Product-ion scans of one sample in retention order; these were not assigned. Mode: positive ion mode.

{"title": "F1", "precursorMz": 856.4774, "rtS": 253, "peaks": [[856.477, 100], [853.885, 13], [828.861, 12], [541.262, 11], [644.339, 9], [644.901, 9], [456.201, 9], [599.343, 8], [757.298, 7], [334.147, 7], [854.437, 7], [698.692, 7], [725.715, 7], [558.277, 7], [842.689, 7], [711.906, 7], [844.129, 7], [615.309, 6], [177.110, 6], [636.011, 6], [471.271, 6], [200.138, 6], [852.841, 6], [271.103, 6], [607.207, 6], [848.124, 6], [500.262, 6], [758.296, 6]]}

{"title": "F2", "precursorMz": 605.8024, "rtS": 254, "peaks": [[120.078, 100], [313.152, 45], [199.179, 29], [392.148, 27], [539.244, 23], [249.125, 22], [591.348, 21], [263.134, 20], [428.279, 19], [487.218, 18], [571.323, 17], [121.083, 17], [458.228, 17], [445.248, 17], [86.094, 16], [314.158, 15], [168.093, 15], [141.103, 15], [200.137, 15], [207.115, 14], [374.175, 13], [374.139, 13], [541.249, 13], [166.089, 13], [523.250, 12], [279.169, 12], [459.292, 12], [273.169, 12]]}

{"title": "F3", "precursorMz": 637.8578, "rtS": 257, "peaks": [[247.143, 100], [637.857, 81], [219.147, 61], [573.338, 37], [579.315, 32], [460.252, 29], [579.823, 26], [543.795, 23], [120.080, 22], [588.321, 18], [544.292, 17], [248.145, 15], [514.781, 13], [456.236, 12], [565.320, 12], [261.156, 11], [243.132, 11], [215.138, 11], [574.337, 11], [628.852, 11], [220.154, 11], [544.793, 10], [360.228, 10], [357.179, 9], [489.261, 9], [588.819, 9], [233.161, 7], [461.267, 7]]}

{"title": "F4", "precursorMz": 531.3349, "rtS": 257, "peaks": [[187.142, 100], [215.137, 32], [129.104, 24], [199.178, 23], [240.130, 23], [159.091, 17], [497.335, 16], [226.152, 16], [428.286, 15], [143.118, 15], [188.144, 15], [171.115, 15], [498.325, 15], [157.094, 15], [339.171, 14], [286.141, 13], [369.218, 13], [101.072, 12], [357.177, 12], [341.217, 12], [495.316, 11], [497.823, 11], [302.184, 11], [490.299, 11], [468.807, 11], [173.090, 11], [409.270, 11], [498.818, 11]]}

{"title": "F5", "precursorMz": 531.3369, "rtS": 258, "peaks": [[187.143, 100], [86.093, 33], [120.076, 26], [272.158, 23], [136.076, 22], [215.135, 17], [270.137, 17], [199.180, 17], [84.080, 16], [482.266, 15], [157.098, 14], [385.240, 14], [143.116, 13], [528.849, 13], [497.318, 11], [231.167, 11], [213.153, 11], [499.317, 11], [159.091, 10], [495.328, 10], [285.194, 10], [188.149, 10], [477.546, 10], [182.073, 9], [268.122, 9], [520.612, 9], [497.823, 9], [129.098, 9]]}

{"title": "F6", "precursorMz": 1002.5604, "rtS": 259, "peaks": [[1002.560, 100], [782.414, 47], [913.513, 23], [373.187, 19], [687.342, 19], [800.425, 19], [783.418, 17], [517.292, 15], [630.381, 14], [914.513, 14], [669.335, 12], [486.267, 12], [374.183, 9], [816.461, 9], [600.308, 9], [801.433, 9], [817.467, 8], [543.295, 7], [670.339, 7], [895.497, 7], [688.345, 7], [915.510, 6], [765.406, 5], [614.327, 5], [896.504, 4], [782.522, 4], [518.293, 4], [727.419, 4]]}

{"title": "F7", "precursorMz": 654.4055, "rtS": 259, "peaks": [[342.200, 100], [159.090, 58], [539.259, 57], [229.117, 50], [441.276, 47], [511.264, 46], [341.220, 46], [200.142, 42], [549.295, 38], [652.344, 37], [201.126, 34], [434.264, 33], [413.242, 32], [652.870, 32], [442.259, 32], [263.138, 26], [457.775, 25], [120.077, 24], [296.154, 24], [408.216, 21], [646.117, 21], [353.182, 21], [230.121, 20], [511.756, 20], [521.240, 20], [361.188, 19], [209.107, 19], [343.202, 19]]}

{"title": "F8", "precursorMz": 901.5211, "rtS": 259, "peaks": [[901.521, 100], [528.302, 77], [415.217, 55], [641.382, 51], [770.431, 51], [657.340, 21], [771.429, 20], [510.290, 19], [529.304, 19], [642.392, 18], [623.373, 14], [314.172, 12], [243.132, 12], [416.221, 10], [752.418, 8], [501.313, 8], [302.131, 8], [616.352, 7], [286.178, 7], [487.315, 6], [483.278, 6], [772.422, 6], [617.352, 6], [658.346, 6], [488.307, 6], [427.263, 6], [467.253, 5], [624.382, 5]]}

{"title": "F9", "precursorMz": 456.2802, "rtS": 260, "peaks": [[229.154, 100], [242.150, 56], [173.127, 56], [370.207, 47], [240.098, 33], [201.122, 29], [230.158, 26], [314.204, 22], [257.122, 21], [352.194, 14], [84.044, 13], [259.170, 13], [131.115, 12], [215.142, 11], [296.198, 11], [239.111, 11], [202.125, 10], [412.224, 10], [339.204, 10], [196.140, 9], [270.136, 9], [444.310, 9], [442.263, 9], [445.198, 8], [225.120, 8], [373.148, 8], [293.161, 8], [260.170, 8]]}

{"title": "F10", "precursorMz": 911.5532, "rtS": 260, "peaks": [[683.413, 100], [570.320, 33], [684.414, 32], [665.415, 20], [571.330, 19], [666.398, 17], [242.152, 16], [911.556, 16], [483.295, 13], [667.383, 12], [553.294, 12], [345.181, 10], [330.157, 9], [440.207, 9], [535.279, 9], [424.245, 9], [470.308, 8], [257.124, 8], [263.141, 8], [331.237, 8], [642.368, 8], [835.016, 7], [572.408, 7], [655.392, 7], [101.071, 7], [526.322, 7], [370.200, 7], [667.989, 7]]}

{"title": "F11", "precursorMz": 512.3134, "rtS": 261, "peaks": [[120.082, 100], [203.139, 88], [486.257, 87], [256.127, 86], [509.231, 84], [425.284, 78], [284.120, 78], [136.074, 64], [86.093, 62], [509.504, 53], [155.083, 52], [397.205, 50], [396.235, 46], [166.082, 44], [285.126, 44], [201.128, 40], [110.072, 39], [459.176, 39], [157.097, 39], [298.118, 39], [295.177, 38], [452.764, 37], [262.113, 37], [510.370, 36], [478.698, 35], [129.101, 35], [364.734, 34], [357.109, 33]]}

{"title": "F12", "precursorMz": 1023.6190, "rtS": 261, "peaks": [[1023.617, 100], [403.160, 5], [751.778, 5], [136.073, 5], [761.193, 5], [531.940, 5], [923.376, 5], [695.572, 5], [481.237, 5], [931.454, 5], [217.116, 5], [364.193, 5], [789.416, 5], [946.820, 5], [728.858, 5], [850.099, 5], [957.524, 5], [1021.624, 5], [681.401, 5], [584.298, 5], [317.187, 5], [386.268, 4], [356.206, 4], [983.455, 4], [492.290, 4], [132.000, 4], [228.116, 4], [678.810, 4]]}

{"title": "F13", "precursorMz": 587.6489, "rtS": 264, "peaks": [[263.137, 100], [517.314, 94], [329.145, 93], [229.153, 79], [397.212, 57], [214.120, 52], [342.203, 46], [442.230, 45], [183.147, 38], [276.135, 36], [229.118, 31], [213.156, 31], [230.080, 30], [245.123, 29], [497.240, 29], [473.238, 28], [359.179, 28], [110.067, 28], [227.182, 27], [497.290, 25], [182.081, 25], [474.697, 24], [560.798, 24], [187.145, 24], [400.250, 23], [232.084, 23], [442.265, 23], [217.094, 22]]}

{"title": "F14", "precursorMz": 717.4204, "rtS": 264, "peaks": [[571.325, 100], [359.172, 57], [472.254, 48], [246.091, 37], [229.155, 35], [572.335, 33], [440.283, 31], [717.414, 22], [358.212, 18], [473.258, 16], [458.235, 15], [543.336, 15], [341.208, 14], [243.130, 13], [714.370, 13], [227.175, 12], [555.309, 12], [360.176, 12], [245.127, 12], [570.345, 12], [711.915, 12], [554.290, 12], [217.133, 11], [600.342, 11], [376.186, 11], [630.700, 11], [660.692, 10], [452.252, 10]]}

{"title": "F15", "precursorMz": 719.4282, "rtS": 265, "peaks": [[359.173, 100], [472.259, 61], [571.331, 48], [229.151, 44], [246.090, 37], [473.260, 25], [572.332, 25], [440.283, 23], [458.245, 18], [360.175, 18], [717.418, 15], [345.156, 15], [444.263, 12], [341.226, 11], [227.174, 11], [474.248, 10], [526.304, 9], [554.293, 9], [326.254, 9], [443.261, 8], [247.097, 8], [543.333, 8], [104.050, 8], [288.133, 8], [570.350, 8], [716.416, 8], [369.210, 7], [495.325, 7]]}

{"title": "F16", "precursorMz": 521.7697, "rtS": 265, "peaks": [[120.077, 100], [263.136, 64], [279.168, 44], [512.766, 43], [217.136, 33], [498.495, 29], [417.266, 27], [245.130, 25], [314.154, 25], [249.124, 24], [121.082, 22], [261.159, 22], [339.286, 19], [229.155, 19], [229.115, 19], [267.138, 16], [373.142, 15], [120.099, 15], [296.149, 15], [126.053, 14], [86.095, 14], [426.255, 14], [195.137, 14], [199.103, 14], [386.975, 13], [379.198, 13], [129.103, 12], [231.254, 12]]}

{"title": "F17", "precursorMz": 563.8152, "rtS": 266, "peaks": [[110.069, 100], [312.154, 68], [397.243, 62], [407.238, 60], [449.231, 60], [351.694, 58], [555.303, 56], [442.756, 54], [557.305, 47], [422.127, 47], [333.145, 46], [385.201, 45], [302.166, 45], [460.270, 45], [313.168, 44], [132.112, 43], [173.131, 43], [87.100, 42], [487.178, 42], [493.275, 41], [213.165, 41], [415.261, 41], [270.092, 40], [547.245, 39], [155.116, 38], [419.170, 38], [561.552, 38], [287.179, 38]]}

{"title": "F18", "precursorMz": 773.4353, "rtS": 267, "peaks": [[773.431, 100], [187.109, 24], [283.123, 15], [771.470, 15], [771.443, 14], [654.388, 13], [182.084, 12], [645.319, 12], [415.253, 12], [543.805, 12], [300.164, 12], [771.361, 11], [86.096, 11], [679.533, 10], [761.405, 10], [760.767, 10], [263.141, 10], [215.138, 10], [628.391, 9], [704.928, 9], [768.076, 9], [120.077, 9], [768.913, 9], [429.230, 9], [642.361, 9], [679.884, 8], [618.090, 8], [631.560, 8]]}

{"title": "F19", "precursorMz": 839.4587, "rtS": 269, "peaks": [[839.460, 100], [539.279, 37], [832.893, 28], [726.374, 21], [725.405, 20], [778.382, 20], [188.110, 20], [736.288, 19], [837.094, 18], [837.480, 18], [630.840, 18], [327.128, 17], [759.910, 17], [708.123, 17], [286.146, 17], [803.760, 16], [216.135, 16], [837.440, 16], [836.043, 16], [546.202, 15], [830.741, 15], [837.886, 15], [753.435, 15], [234.105, 15], [259.213, 14], [570.827, 14], [829.445, 14], [106.048, 14]]}

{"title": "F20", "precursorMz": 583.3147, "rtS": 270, "peaks": [[469.154, 100], [132.100, 89], [120.081, 80], [342.211, 71], [227.172, 67], [86.094, 60], [581.714, 56], [166.081, 54], [267.105, 53], [471.151, 52], [270.152, 49], [315.182, 48], [203.133, 45], [565.904, 45], [220.156, 44], [428.242, 44], [213.170, 43], [480.494, 43], [231.116, 42], [509.259, 42], [199.182, 41], [508.256, 41], [130.066, 41], [159.089, 41], [358.173, 41], [575.998, 41], [476.197, 40], [578.329, 40]]}

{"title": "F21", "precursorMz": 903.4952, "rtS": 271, "peaks": [[903.495, 100], [588.330, 36], [589.343, 31], [441.267, 24], [477.274, 22], [442.271, 13], [677.343, 13], [342.197, 12], [843.474, 11], [560.342, 11], [478.274, 11], [489.276, 10], [343.206, 8], [900.434, 7], [900.209, 6], [901.842, 6], [664.882, 6], [732.397, 6], [701.886, 6], [662.453, 5], [723.763, 5], [900.722, 5], [871.415, 5], [818.709, 5], [899.450, 5], [677.264, 5], [590.345, 5], [849.428, 5]]}

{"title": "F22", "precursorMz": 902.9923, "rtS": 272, "peaks": [[902.999, 100], [588.330, 32], [477.268, 26], [900.748, 25], [770.426, 22], [757.173, 18], [547.775, 17], [853.924, 17], [441.272, 17], [861.884, 17], [580.263, 16], [899.043, 16], [456.047, 16], [899.465, 15], [796.903, 15], [791.561, 15], [342.191, 15], [242.034, 15], [538.763, 14], [894.061, 14], [442.277, 14], [724.927, 14], [564.300, 14], [382.188, 14], [619.219, 14], [528.296, 14], [682.877, 13], [893.076, 13]]}

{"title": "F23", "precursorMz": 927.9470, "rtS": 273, "peaks": [[927.946, 100], [924.008, 27], [925.472, 18], [923.024, 11], [903.193, 10], [654.234, 9], [217.127, 7], [742.957, 7], [819.907, 7], [919.752, 6], [906.177, 6], [922.439, 6], [553.804, 6], [470.204, 6], [775.361, 6], [700.822, 6], [889.923, 6], [821.058, 5], [913.704, 5], [844.024, 5], [649.175, 5], [213.164, 5], [686.711, 5], [883.661, 5], [924.737, 5], [556.302, 5], [797.725, 5], [809.914, 5]]}

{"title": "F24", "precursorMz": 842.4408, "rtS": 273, "peaks": [[842.439, 100], [759.898, 22], [389.216, 15], [760.403, 11], [279.169, 6], [166.089, 6], [746.399, 6], [276.133, 6], [576.303, 6], [680.345, 6], [703.856, 5], [703.357, 5], [694.855, 5], [753.432, 5], [745.893, 4], [227.174, 4], [761.406, 4], [760.897, 4], [536.291, 4], [834.424, 4], [496.253, 4], [120.081, 4], [769.733, 4], [635.383, 3], [833.930, 3], [704.888, 3], [689.359, 3], [704.373, 3]]}

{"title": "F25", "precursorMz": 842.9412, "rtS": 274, "peaks": [[842.939, 100], [759.901, 18], [276.134, 16], [389.217, 16], [760.408, 15], [279.172, 10], [680.335, 9], [120.078, 9], [760.894, 7], [746.396, 7], [536.287, 6], [840.447, 5], [593.312, 5], [576.306, 5], [841.410, 4], [277.136, 4], [703.363, 4], [703.865, 4], [681.349, 4], [259.102, 4], [537.292, 4], [248.144, 4], [689.859, 4], [165.100, 3], [390.219, 3], [342.199, 3], [834.441, 3], [166.087, 3]]}

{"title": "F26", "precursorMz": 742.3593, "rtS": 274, "peaks": [[722.742, 100], [677.308, 89], [246.095, 89], [516.261, 72], [564.308, 70], [330.188, 65], [669.182, 65], [733.761, 62], [679.849, 60], [734.336, 59], [630.637, 58], [707.665, 58], [677.718, 58], [463.193, 56], [689.104, 56], [723.169, 56], [561.214, 56], [714.646, 55], [733.614, 53], [687.052, 52], [646.347, 51], [625.887, 50], [731.357, 50], [313.664, 50], [740.219, 49], [447.342, 49], [648.526, 49], [733.069, 49]]}

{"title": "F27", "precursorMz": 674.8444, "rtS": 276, "peaks": [[263.139, 100], [120.082, 23], [541.249, 22], [620.780, 22], [264.143, 21], [668.832, 17], [302.162, 15], [376.219, 14], [215.132, 13], [350.140, 13], [332.125, 13], [201.124, 13], [237.121, 12], [187.106, 12], [668.323, 11], [671.457, 11], [605.276, 11], [574.612, 11], [631.311, 10], [170.060, 10], [672.371, 10], [557.691, 10], [261.155, 10], [486.250, 10], [615.306, 10], [343.154, 9], [284.154, 9], [539.294, 9]]}

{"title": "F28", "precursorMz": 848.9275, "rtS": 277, "peaks": [[807.999, 100], [187.106, 38], [300.187, 27], [774.381, 17], [774.127, 17], [774.638, 16], [136.073, 13], [769.361, 13], [303.156, 12], [647.694, 12], [189.116, 12], [557.249, 11], [713.771, 11], [833.759, 11], [696.845, 11], [185.165, 11], [428.878, 10], [845.478, 10], [226.124, 10], [358.697, 10], [775.386, 10], [726.385, 10], [720.342, 9], [802.905, 9], [814.066, 9], [775.131, 9], [846.118, 9], [845.994, 9]]}

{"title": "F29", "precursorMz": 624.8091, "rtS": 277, "peaks": [[622.027, 100], [247.110, 87], [185.165, 15], [248.112, 14], [623.030, 14], [249.103, 7], [501.263, 6], [229.117, 5], [143.113, 5], [120.077, 5], [549.784, 4], [398.218, 4]]}

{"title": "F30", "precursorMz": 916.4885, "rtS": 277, "peaks": [[914.932, 100], [909.463, 98], [914.608, 84], [914.437, 83], [688.356, 74], [871.418, 72], [584.124, 66], [641.890, 65], [901.523, 65], [242.182, 64], [914.132, 64], [388.155, 63], [283.184, 60], [874.066, 59], [217.083, 58], [770.314, 58], [875.480, 58], [826.702, 58], [773.878, 57], [793.440, 57], [729.279, 56], [284.125, 55], [152.055, 52], [409.127, 52], [552.969, 52], [717.790, 52], [136.059, 51], [684.232, 51]]}

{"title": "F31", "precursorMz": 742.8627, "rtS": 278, "peaks": [[742.862, 100], [246.091, 45], [564.310, 38], [333.120, 29], [462.180, 17], [417.247, 15], [480.192, 15], [734.355, 14], [734.853, 14], [104.051, 13], [288.202, 11], [565.313, 11], [733.859, 10], [551.261, 9], [677.390, 9], [677.324, 9], [435.172, 8], [448.215, 8], [434.185, 7], [677.842, 7], [201.069, 7], [452.195, 6], [229.061, 6], [349.146, 6], [735.352, 6], [315.115, 6], [562.236, 6], [247.093, 5]]}

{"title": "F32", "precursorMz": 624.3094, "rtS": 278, "peaks": [[622.029, 100], [247.110, 71], [185.164, 19], [248.113, 9], [213.161, 8], [187.146, 8], [302.169, 7], [487.252, 6], [229.157, 5], [621.359, 5], [215.137, 5], [600.093, 5], [322.196, 5], [529.204, 4], [585.771, 4]]}

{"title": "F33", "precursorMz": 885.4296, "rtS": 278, "peaks": [[885.430, 100], [363.151, 15], [434.186, 13], [797.390, 12], [832.391, 8], [448.216, 8], [677.307, 8], [832.442, 8], [229.154, 7], [704.349, 6], [876.437, 6], [258.117, 6], [784.396, 6], [875.929, 6], [349.153, 6], [797.870, 6], [820.809, 5], [150.011, 5], [547.268, 5], [812.234, 5], [729.880, 5], [416.178, 4], [833.907, 4], [832.922, 4], [881.391, 4], [703.360, 4], [645.846, 4], [487.255, 4]]}

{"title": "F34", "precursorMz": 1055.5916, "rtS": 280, "peaks": [[1055.595, 100], [720.428, 23], [851.522, 20], [852.522, 19], [739.456, 17], [412.218, 14], [855.473, 13], [738.413, 13], [866.474, 12], [511.323, 12], [924.515, 11], [833.506, 11], [274.120, 11], [538.317, 11], [245.192, 10], [625.357, 10], [275.145, 10], [524.315, 10], [922.002, 10], [951.717, 9], [912.460, 9], [853.540, 9], [660.382, 9], [229.111, 8], [185.121, 8], [732.418, 8], [856.466, 8], [505.255, 8]]}

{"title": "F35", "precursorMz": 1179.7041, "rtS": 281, "peaks": [[1179.711, 100], [739.435, 60], [740.446, 20], [442.265, 17], [738.437, 15], [720.431, 14], [443.269, 11], [719.450, 9], [916.732, 7], [526.295, 7], [473.275, 7], [1043.426, 7], [968.235, 6], [1018.943, 6], [648.775, 6], [1122.834, 6], [229.158, 6], [276.136, 6], [479.318, 6], [622.357, 6], [585.353, 6], [740.515, 6], [759.385, 6], [441.484, 5], [739.542, 5], [343.208, 5], [457.213, 5], [204.086, 5]]}

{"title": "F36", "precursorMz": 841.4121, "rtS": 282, "peaks": [[841.410, 100], [797.387, 25], [703.861, 23], [349.152, 23], [276.115, 19], [448.216, 17], [187.070, 14], [796.879, 14], [347.155, 13], [258.109, 10], [202.082, 10], [219.094, 10], [832.410, 9], [704.383, 9], [839.447, 9], [696.359, 8], [834.395, 8], [348.157, 7], [797.898, 7], [705.356, 6], [420.219, 6], [521.791, 6], [758.408, 5], [600.080, 5], [833.914, 5], [201.090, 5], [838.228, 5], [417.723, 5]]}

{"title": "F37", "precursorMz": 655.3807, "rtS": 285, "peaks": [[472.254, 100], [442.266, 85], [359.172, 73], [325.186, 64], [571.328, 54], [212.104, 41], [458.246, 41], [622.358, 41], [120.079, 38], [440.286, 35], [543.331, 33], [104.051, 30], [509.262, 26], [572.321, 25], [246.087, 25], [543.220, 23], [425.238, 21], [623.366, 20], [554.295, 20], [298.174, 20], [427.226, 19], [443.269, 19], [455.233, 19], [129.098, 19], [231.171, 18], [473.263, 18], [360.173, 17], [428.247, 16]]}

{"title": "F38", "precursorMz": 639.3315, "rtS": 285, "peaks": [[229.153, 100], [562.624, 17], [230.150, 13], [636.585, 13], [571.594, 12], [86.094, 11], [421.240, 11], [300.187, 11], [637.370, 10], [537.336, 10], [120.079, 9], [636.756, 9], [563.276, 9], [185.136, 9], [161.094, 9], [227.171, 8], [449.219, 8], [184.116, 8], [188.075, 7], [594.298, 7], [183.153, 7], [582.614, 7], [169.096, 7], [461.202, 7], [621.843, 7], [106.052, 7], [292.166, 7], [563.629, 7]]}

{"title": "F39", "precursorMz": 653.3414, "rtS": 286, "peaks": [[571.325, 100], [442.264, 100], [359.174, 97], [472.257, 83], [509.274, 72], [246.092, 52], [440.287, 51], [325.184, 39], [572.324, 36], [212.098, 36], [542.239, 31], [458.240, 26], [233.163, 25], [622.343, 24], [554.291, 24], [594.344, 22], [159.089, 21], [473.253, 20], [254.117, 20], [185.160, 18], [360.175, 18], [543.244, 18], [459.239, 17], [443.261, 17], [230.170, 17], [526.314, 17], [460.237, 16], [430.236, 14]]}

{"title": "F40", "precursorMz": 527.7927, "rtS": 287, "peaks": [[136.074, 100], [348.185, 26], [243.130, 24], [249.156, 23], [518.301, 18], [295.167, 18], [419.227, 17], [242.149, 15], [278.156, 15], [355.241, 13], [490.299, 13], [484.273, 12], [102.054, 12], [247.104, 12], [277.155, 11], [391.245, 11], [296.166, 10], [420.219, 9], [133.103, 8], [474.290, 8], [265.117, 8], [421.231, 7], [468.315, 7], [374.205, 7], [327.233, 7], [349.189, 7], [368.218, 7], [413.243, 7]]}

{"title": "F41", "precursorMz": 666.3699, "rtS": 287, "peaks": [[246.093, 100], [666.376, 92], [442.265, 63], [572.329, 62], [472.256, 61], [359.171, 61], [571.320, 48], [157.135, 29], [444.252, 28], [120.079, 28], [213.106, 26], [248.084, 24], [573.320, 24], [358.218, 22], [657.868, 21], [626.042, 21], [662.870, 21], [136.076, 20], [654.610, 20], [360.181, 19], [630.305, 19], [663.341, 19], [427.233, 18], [583.709, 18], [361.170, 18], [474.253, 17], [543.590, 17], [571.493, 17]]}

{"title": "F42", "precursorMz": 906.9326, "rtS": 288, "peaks": [[906.930, 100], [769.888, 10], [904.129, 9], [726.500, 9], [616.335, 8], [904.218, 8], [862.925, 8], [886.703, 8], [654.807, 7], [889.888, 7], [418.707, 6], [798.952, 6], [784.354, 6], [580.263, 6], [770.361, 6], [904.436, 6], [425.103, 6], [620.332, 6], [882.629, 6], [258.096, 6], [892.445, 6], [622.261, 6], [203.144, 6], [579.263, 5], [776.184, 5], [902.198, 5], [747.897, 5], [417.228, 5]]}

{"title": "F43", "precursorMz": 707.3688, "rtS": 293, "peaks": [[229.154, 100], [246.089, 33], [345.161, 19], [573.382, 13], [120.076, 12], [566.283, 11], [581.529, 10], [333.117, 10], [603.987, 10], [508.538, 9], [658.344, 9], [650.559, 9], [475.145, 9], [570.028, 9], [596.602, 8], [432.238, 8], [626.630, 8], [86.092, 8], [225.128, 8], [116.069, 8], [242.144, 8], [487.787, 8], [313.198, 8], [261.154, 7], [696.733, 7], [701.683, 7], [411.214, 7], [244.149, 7]]}

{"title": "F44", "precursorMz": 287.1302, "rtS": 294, "peaks": [[166.075, 100], [165.070, 96], [201.047, 76], [167.079, 27], [202.051, 20], [183.077, 16], [203.045, 12], [166.115, 8], [178.075, 6], [228.123, 6], [142.073, 5], [220.027, 5], [193.071, 4]]}

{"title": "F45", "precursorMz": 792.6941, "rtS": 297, "peaks": [[605.553, 100], [606.550, 53], [784.173, 16], [568.349, 13], [755.045, 13], [672.238, 12], [544.930, 12], [229.153, 11], [185.132, 11], [790.807, 11], [788.163, 10], [173.126, 10], [231.175, 10], [604.536, 10], [560.318, 10], [245.127, 10], [710.016, 10], [149.012, 9], [540.404, 9], [624.343, 9], [622.350, 9], [791.181, 9], [303.153, 8], [540.122, 8], [649.897, 8], [579.926, 8], [706.082, 8], [201.125, 8]]}

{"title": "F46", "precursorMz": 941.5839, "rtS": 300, "peaks": [[941.584, 100], [939.498, 19], [829.716, 15], [622.373, 14], [709.374, 13], [611.887, 13], [928.170, 12], [488.041, 12], [930.018, 12], [812.493, 11], [823.656, 11], [860.384, 11], [746.764, 11], [599.266, 11], [187.115, 11], [485.210, 10], [558.200, 10], [484.298, 10], [803.944, 10], [756.092, 10], [845.315, 10], [761.090, 10], [630.687, 9], [938.431, 9], [917.019, 9], [191.084, 9], [886.799, 9], [656.034, 9]]}

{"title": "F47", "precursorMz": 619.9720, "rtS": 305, "peaks": [[564.315, 100], [175.090, 31], [565.317, 29], [127.081, 28], [345.045, 24], [508.745, 22], [385.658, 21], [564.231, 20], [576.119, 19], [230.073, 19], [136.079, 19], [479.915, 19], [228.173, 18], [570.810, 18], [203.096, 18], [121.088, 18], [187.121, 17], [218.134, 17], [329.146, 17], [537.901, 17], [84.042, 17], [229.131, 17], [244.103, 17], [309.112, 17], [613.969, 17], [488.870, 17], [498.711, 17], [452.842, 16]]}

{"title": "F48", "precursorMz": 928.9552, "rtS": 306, "peaks": [[928.957, 100], [925.009, 10], [349.102, 8], [564.311, 8], [925.975, 8], [618.268, 8], [218.104, 7], [373.183, 7], [662.011, 7], [215.097, 7], [592.330, 7], [771.434, 7], [924.095, 7], [753.234, 7], [918.982, 7], [924.491, 7], [678.306, 7], [806.832, 7], [654.935, 7], [870.844, 6], [677.394, 6], [338.150, 6], [644.005, 6], [855.917, 6], [924.001, 6], [827.941, 6], [827.436, 6], [187.084, 6]]}

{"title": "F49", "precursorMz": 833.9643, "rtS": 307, "peaks": [[833.960, 100], [563.319, 48], [450.241, 46], [775.474, 26], [322.141, 24], [662.393, 22], [703.401, 16], [666.285, 12], [323.151, 12], [262.115, 11], [663.400, 11], [519.228, 11], [390.178, 11], [451.236, 10], [776.479, 10], [762.333, 9], [664.375, 9], [779.369, 9], [777.492, 8], [735.965, 7], [343.210, 7], [825.943, 7], [102.051, 7], [129.098, 7], [704.861, 7], [413.229, 7], [788.625, 7], [572.214, 7]]}

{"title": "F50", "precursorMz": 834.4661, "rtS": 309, "peaks": [[834.462, 100], [450.238, 41], [563.316, 37], [775.472, 15], [322.142, 14], [451.240, 12], [564.319, 10], [234.124, 10], [779.372, 9], [520.216, 9], [519.209, 9], [662.396, 8], [433.176, 8], [737.920, 7], [710.963, 7], [776.487, 6], [666.276, 6], [825.452, 6], [747.404, 6], [262.118, 6], [667.305, 6], [651.543, 6], [802.459, 6], [323.139, 5], [189.125, 5], [343.206, 5], [391.178, 5], [505.600, 5]]}

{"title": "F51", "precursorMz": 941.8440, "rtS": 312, "peaks": [[371.222, 100], [939.016, 62], [662.385, 52], [450.237, 52], [928.690, 39], [937.645, 38], [940.173, 38], [577.079, 38], [704.410, 38], [913.667, 37], [493.771, 37], [722.349, 37], [537.315, 35], [563.335, 35], [784.413, 35], [901.735, 35], [904.437, 34], [513.240, 34], [825.735, 33], [175.105, 33], [775.479, 32], [818.370, 32], [627.860, 31], [926.483, 31], [902.188, 31], [372.244, 30], [688.428, 30], [829.517, 30]]}

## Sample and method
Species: Homo sapiens
MS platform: maXis
Study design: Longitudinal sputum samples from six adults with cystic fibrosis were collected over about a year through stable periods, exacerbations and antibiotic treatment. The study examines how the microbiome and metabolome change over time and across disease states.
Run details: material: sputum; extract: ethyl acetate and methanol; method: Bruker maXis Impact II, C18 reversed-phase LC-MS/MS; clinical group: cystic fibrosis
Title: Longitudinal CF Sputum Samples
Repository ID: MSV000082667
